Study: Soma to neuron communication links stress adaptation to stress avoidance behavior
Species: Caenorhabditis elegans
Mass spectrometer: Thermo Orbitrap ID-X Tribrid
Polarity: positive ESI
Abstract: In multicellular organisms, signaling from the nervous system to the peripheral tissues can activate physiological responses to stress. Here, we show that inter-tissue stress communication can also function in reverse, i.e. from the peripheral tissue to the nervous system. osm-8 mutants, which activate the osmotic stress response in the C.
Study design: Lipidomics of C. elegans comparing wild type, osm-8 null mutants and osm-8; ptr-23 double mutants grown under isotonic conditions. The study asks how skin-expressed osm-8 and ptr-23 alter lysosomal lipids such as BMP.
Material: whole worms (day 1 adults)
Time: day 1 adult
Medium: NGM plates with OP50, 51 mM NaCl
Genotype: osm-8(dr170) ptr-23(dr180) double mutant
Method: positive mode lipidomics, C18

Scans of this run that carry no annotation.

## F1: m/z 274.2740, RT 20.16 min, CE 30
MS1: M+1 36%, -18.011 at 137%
- (274.274,100)
- (239.129,19)
- (91.403,15)
- (78.252,13)
- (124.692,12)
- (124.330,11)

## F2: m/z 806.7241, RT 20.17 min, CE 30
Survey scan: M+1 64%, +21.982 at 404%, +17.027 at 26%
- (184.073,100)
- (508.446,89)
- (507.432,73)
- (109.102,70)
- (534.462,66)
- (574.494,59)
- (95.085,57)
- (88.112,55)
- (760.017,46)
- (506.424,45)

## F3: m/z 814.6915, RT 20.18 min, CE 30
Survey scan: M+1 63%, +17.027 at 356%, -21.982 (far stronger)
- (547.473,100)
- (184.073,49)
- (529.420,34)
- (388.270,28)

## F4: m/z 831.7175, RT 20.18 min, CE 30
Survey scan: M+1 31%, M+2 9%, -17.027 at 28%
- (184.074,100)
- (95.085,82)
- (121.101,54)
- (545.456,53)
- (93.070,51)
- (535.473,47)
- (311.737,44)

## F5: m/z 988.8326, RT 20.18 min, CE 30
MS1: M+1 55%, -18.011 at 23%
- (238.053,100)
- (423.350,97)
- (260.808,91)
- (203.920,79)

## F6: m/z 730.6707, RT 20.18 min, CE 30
- (339.290,100)
- (184.073,62)
- (243.106,58)
- (97.101,57)
- (130.007,50)

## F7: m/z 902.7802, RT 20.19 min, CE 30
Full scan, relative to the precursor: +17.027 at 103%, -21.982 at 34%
- (102.128,100)
- (563.504,84)
- (121.102,80)
- (184.074,80)
- (95.085,78)
- (135.118,76)
- (589.512,68)
- (109.101,66)
- (617.528,63)
- (115.073,61)
- (285.221,54)

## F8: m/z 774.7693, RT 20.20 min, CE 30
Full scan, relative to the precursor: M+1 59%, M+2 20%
- (88.112,100)
- (184.073,3)

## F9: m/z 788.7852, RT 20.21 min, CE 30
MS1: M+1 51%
- (102.128,100)
- (184.074,7)
- (88.112,7)
- (329.853,2)

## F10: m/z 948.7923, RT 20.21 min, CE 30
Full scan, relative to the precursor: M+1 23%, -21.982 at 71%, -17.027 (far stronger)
- (862.813,100)
- (133.445,92)
- (440.275,85)
- (259.416,82)
- (175.719,75)

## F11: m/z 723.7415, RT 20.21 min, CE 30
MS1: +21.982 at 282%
- (88.112,100)
- (362.989,31)
- (201.094,30)
- (122.018,27)

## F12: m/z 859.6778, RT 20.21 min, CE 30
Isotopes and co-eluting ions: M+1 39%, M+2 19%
- (859.675,100)
- (184.073,8)
- (308.368,7)
- (148.146,7)

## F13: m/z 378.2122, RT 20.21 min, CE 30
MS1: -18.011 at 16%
- (88.112,100)
- (74.097,46)
- (65.782,29)
- (66.152,28)
- (90.431,26)

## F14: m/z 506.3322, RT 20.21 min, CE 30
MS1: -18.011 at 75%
- (88.112,100)
- (102.127,25)
- (127.888,10)
- (128.025,9)

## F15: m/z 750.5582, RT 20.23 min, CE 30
- (88.112,100)

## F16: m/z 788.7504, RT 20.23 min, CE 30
- (102.127,100)
- (184.073,14)
- (96.862,5)
- (442.998,5)

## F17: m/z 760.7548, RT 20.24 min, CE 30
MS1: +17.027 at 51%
- (133.086,100)
- (89.060,81)
- (107.881,54)
- (105.998,53)
- (416.376,52)
- (184.073,52)
- (88.112,52)
- (125.977,46)

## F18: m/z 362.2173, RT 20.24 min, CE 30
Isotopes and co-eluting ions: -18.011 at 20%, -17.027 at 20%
- (88.112,100)
- (74.096,35)
- (287.831,34)
- (108.937,33)
- (210.148,28)

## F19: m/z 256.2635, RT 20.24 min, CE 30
- (256.264,100)
- (194.009,11)
- (85.088,8)
- (62.979,8)

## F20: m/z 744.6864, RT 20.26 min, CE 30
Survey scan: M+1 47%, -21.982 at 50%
- (305.248,100)
- (111.117,77)
- (93.070,57)
- (388.331,56)
- (95.086,55)
- (221.154,52)
- (121.101,52)

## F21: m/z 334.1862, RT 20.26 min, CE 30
- (146.048,100)
- (180.665,99)
- (57.705,98)

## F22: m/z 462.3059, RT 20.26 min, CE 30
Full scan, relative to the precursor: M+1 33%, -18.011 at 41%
- (88.112,100)
- (102.127,60)
- (65.929,13)
- (110.664,12)
- (91.533,11)
- (147.779,10)

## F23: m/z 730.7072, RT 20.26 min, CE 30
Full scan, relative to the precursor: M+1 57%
- (109.101,100)
- (81.070,96)
- (95.086,65)
- (184.075,45)
- (137.132,43)
- (181.938,40)
- (123.117,40)
- (83.085,39)
- (460.724,36)

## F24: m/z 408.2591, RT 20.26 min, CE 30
- (88.112,100)
- (195.123,43)
- (100.078,43)
- (166.904,39)
- (89.060,36)

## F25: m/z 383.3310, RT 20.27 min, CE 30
- (383.330,100)
- (88.112,25)
- (102.128,24)
- (189.976,15)
- (136.910,14)
- (87.884,14)

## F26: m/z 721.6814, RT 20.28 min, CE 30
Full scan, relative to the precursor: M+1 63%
- (156.279,100)
- (579.913,100)
- (214.477,99)
- (220.839,97)
- (88.617,97)
- (227.852,95)
- (140.388,90)

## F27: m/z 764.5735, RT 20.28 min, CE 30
- (102.128,100)
- (535.473,5)
- (507.442,4)
- (88.112,3)
- (563.504,3)
- (479.411,2)

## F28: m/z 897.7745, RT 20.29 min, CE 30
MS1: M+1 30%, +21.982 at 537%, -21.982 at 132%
- (576.489,100)
- (109.102,99)
- (598.493,91)
- (392.142,89)
- (232.759,71)
- (156.116,68)
- (392.061,62)

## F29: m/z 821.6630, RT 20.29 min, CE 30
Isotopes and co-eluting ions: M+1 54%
- (821.663,100)
- (88.112,7)
- (184.074,6)
- (364.175,6)
- (248.014,5)

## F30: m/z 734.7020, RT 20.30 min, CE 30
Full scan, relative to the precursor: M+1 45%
- (88.112,100)
- (103.978,71)
- (133.019,63)
- (109.846,60)

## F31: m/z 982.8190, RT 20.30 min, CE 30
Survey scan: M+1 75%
- (310.311,100)
- (296.295,46)
- (307.301,40)
- (644.535,33)
- (293.284,29)
- (135.117,27)
- (546.559,23)
- (575.537,22)
- (109.102,22)
- (589.556,21)
- (111.117,16)
- (123.962,16)
- (121.102,16)
- (939.688,14)

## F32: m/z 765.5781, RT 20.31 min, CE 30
- (102.128,100)
- (103.131,9)
- (507.441,4)
- (88.112,3)
- (523.476,2)
- (109.101,2)

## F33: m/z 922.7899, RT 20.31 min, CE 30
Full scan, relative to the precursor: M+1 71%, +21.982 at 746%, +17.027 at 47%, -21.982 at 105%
- (105.070,100)
- (624.516,93)
- (113.192,78)
- (112.142,71)
- (186.681,68)

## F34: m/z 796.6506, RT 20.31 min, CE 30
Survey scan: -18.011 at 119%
- (796.648,100)
- (184.073,18)
- (510.606,16)
- (192.959,15)
- (226.070,14)

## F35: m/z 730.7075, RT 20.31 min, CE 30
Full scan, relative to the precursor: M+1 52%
- (89.060,100)
- (133.086,88)
- (109.101,79)
- (605.044,59)
- (300.169,57)
- (146.033,57)
- (234.910,52)
- (239.199,51)

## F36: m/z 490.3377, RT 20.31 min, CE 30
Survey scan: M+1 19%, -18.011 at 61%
- (88.112,100)
- (102.128,27)
- (74.097,11)
- (73.927,10)

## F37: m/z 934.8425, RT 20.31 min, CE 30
- (119.086,100)
- (121.101,98)
- (346.727,86)
- (342.967,84)
- (614.518,81)

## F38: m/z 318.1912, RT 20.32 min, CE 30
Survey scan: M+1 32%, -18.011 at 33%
- (52.771,100)
- (104.150,92)

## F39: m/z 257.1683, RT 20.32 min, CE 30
- (257.167,100)
- (175.089,13)
- (198.233,10)

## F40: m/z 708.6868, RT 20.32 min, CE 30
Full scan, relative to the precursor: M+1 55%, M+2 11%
- (551.332,100)
- (607.388,76)
- (495.268,64)
- (274.718,62)
- (111.117,55)
- (88.112,50)
- (97.102,49)
- (141.030,49)
- (588.575,49)
- (285.127,44)

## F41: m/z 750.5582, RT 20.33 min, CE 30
- (88.112,100)
- (102.127,2)

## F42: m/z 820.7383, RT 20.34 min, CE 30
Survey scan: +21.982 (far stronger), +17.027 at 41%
- (184.073,100)
- (172.271,79)
- (134.143,76)
- (124.994,74)

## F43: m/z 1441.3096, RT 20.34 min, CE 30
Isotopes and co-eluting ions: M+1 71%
- (338.815,100)
- (540.222,99)
- (222.992,85)

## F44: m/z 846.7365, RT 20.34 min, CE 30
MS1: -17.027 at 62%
- (95.086,100)
- (478.072,79)
- (126.117,68)
- (760.874,62)
- (736.863,61)
- (282.015,59)

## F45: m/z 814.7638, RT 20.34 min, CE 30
- (88.112,100)
- (387.064,52)
- (184.073,50)
- (170.096,47)
- (663.470,45)
- (620.855,44)
- (153.835,39)

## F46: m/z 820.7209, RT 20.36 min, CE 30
- (561.477,100)
- (548.480,73)
- (549.478,58)
- (95.085,51)
- (560.478,51)
- (535.469,44)
- (184.075,41)
- (135.118,35)
- (271.145,34)
- (279.937,32)
- (795.949,29)

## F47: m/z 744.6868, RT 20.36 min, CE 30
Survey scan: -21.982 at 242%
- (326.705,100)
- (217.435,87)

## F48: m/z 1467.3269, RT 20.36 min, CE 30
- (308.461,100)
- (904.888,100)
- (836.410,92)

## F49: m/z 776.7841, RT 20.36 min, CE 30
- (102.128,100)
- (88.112,31)
- (96.442,8)

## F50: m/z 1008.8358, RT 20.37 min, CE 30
- (310.312,100)
- (135.116,65)
- (203.857,47)
- (281.874,46)
- (308.810,43)

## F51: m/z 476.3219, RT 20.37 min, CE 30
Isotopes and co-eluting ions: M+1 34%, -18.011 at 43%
- (88.112,100)
- (102.128,49)
- (413.768,14)
- (62.651,13)
- (191.586,13)
- (83.640,13)
- (95.344,12)

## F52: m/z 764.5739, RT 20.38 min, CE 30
- (88.112,100)
- (102.127,12)

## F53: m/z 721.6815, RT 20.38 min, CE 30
- (97.101,100)
- (254.922,87)
- (218.583,80)
- (114.302,72)
- (137.030,69)

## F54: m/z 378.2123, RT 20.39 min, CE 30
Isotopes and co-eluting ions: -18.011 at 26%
- (88.112,100)
- (193.278,41)
- (126.824,37)
- (99.640,37)
- (257.186,37)
- (172.159,31)
- (109.363,30)

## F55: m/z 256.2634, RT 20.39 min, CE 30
- (256.264,100)
- (194.009,12)
- (232.110,9)
- (101.134,8)

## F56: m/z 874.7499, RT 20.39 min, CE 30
- (166.544,100)

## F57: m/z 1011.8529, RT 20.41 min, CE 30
- (604.573,100)
- (310.310,84)
- (603.572,67)
- (311.313,17)
- (303.923,16)
- (324.326,16)
- (863.170,13)
- (803.555,13)
- (180.840,13)

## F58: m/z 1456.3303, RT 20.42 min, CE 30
- (327.353,100)
- (1445.579,100)
- (1374.791,97)
- (446.843,95)
- (1315.181,91)
- (947.424,90)
- (1022.584,89)
- (352.107,88)
- (898.935,88)
- (527.674,87)
- (1202.563,87)
- (552.285,84)
- (643.818,82)
- (241.957,82)

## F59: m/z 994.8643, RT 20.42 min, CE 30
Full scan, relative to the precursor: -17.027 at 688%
- (172.779,100)
- (113.060,83)

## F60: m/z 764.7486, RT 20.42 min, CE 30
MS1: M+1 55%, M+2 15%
- (88.112,100)
- (102.127,20)
- (89.115,3)
